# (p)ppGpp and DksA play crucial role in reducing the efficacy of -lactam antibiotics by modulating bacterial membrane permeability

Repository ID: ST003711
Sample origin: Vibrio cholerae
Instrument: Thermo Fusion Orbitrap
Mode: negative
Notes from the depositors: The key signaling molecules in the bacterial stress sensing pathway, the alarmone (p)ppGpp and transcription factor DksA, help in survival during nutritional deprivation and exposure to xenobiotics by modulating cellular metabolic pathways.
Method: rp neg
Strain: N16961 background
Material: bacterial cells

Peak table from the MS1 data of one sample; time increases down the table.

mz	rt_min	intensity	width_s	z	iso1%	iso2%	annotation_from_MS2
146.9385	2.97	7.6e4	71	-	-	-
611.1451	3.09	1.5e5	23	1	21	-
206.9727	3.09	9.0e4	175	-	-	-
102.9566	3.09	4.8e4	19	-	-	-
158.9784	3.18	4.9e4	23	-	-	-
205.8397	3.27	5.9e4	78	-	-	-
207.8367	3.27	5.6e4	78	-	-	-
215.8685	3.30	6.6e4	83	-	-	-
82.9717	3.33	3.7e4	16	-	-	-
146.9385	3.36	7.4e4	14	-	-	-
145.0505	3.42	1.2e5	9	1	6	-
265.8511	3.44	5.0e4	99	-	-	-
257.0781	3.44	3.7e4	11	1	11	-
102.9566	3.50	4.6e4	23	-	-	-
117.0191	3.50	3.7e4	11	-	-	-
82.9717	3.53	4.0e4	65	-	-	-
282.0845	3.56	4.2e5	9	1	11	-
350.0720	3.56	5.1e4	7	-	-	-	C11H13N5NaO7-
345.0802	3.56	3.9e4	7	-	-	-
273.0730	3.62	9.1e4	9	-	-	-	C10H13N2O7-
227.0674	3.62	4.7e4	9	-	-	-
93.0077	3.65	5.1e4	150	-	-	-
102.9566	3.65	4.9e4	9	-	-	-
190.9284	3.68	1.3e5	177	-	-	-
146.9385	3.68	7.5e4	25	-	-	-
158.9784	3.68	5.8e4	41	-	-	-
248.9606	3.68	4.1e4	97	-	-	-
132.8677	3.68	3.7e4	37	-	-	-
378.0978	3.71	1.9e5	7	1	15	-
678.0959	3.71	5.3e4	30	1	21	-	C20H30N3O19P2-
187.8609	3.74	1.3e5	80	-	-	-
394.0659	3.74	4.4e4	5	-	-	-
119.9468	3.74	4.1e4	42	-	-	-
145.0505	3.77	7.3e5	7	1	7	-	C6H9O4-
524.6266	3.77	1.8e5	12	2	41	-
160.8419	3.77	9.5e4	76	-	-	-
213.0381	3.77	8.6e4	7	-	-	-
115.0399	3.77	8.5e4	9	-	-	-
162.8390	3.77	8.3e4	80	-	-	-
189.8580	3.77	7.5e4	81	-	-	-
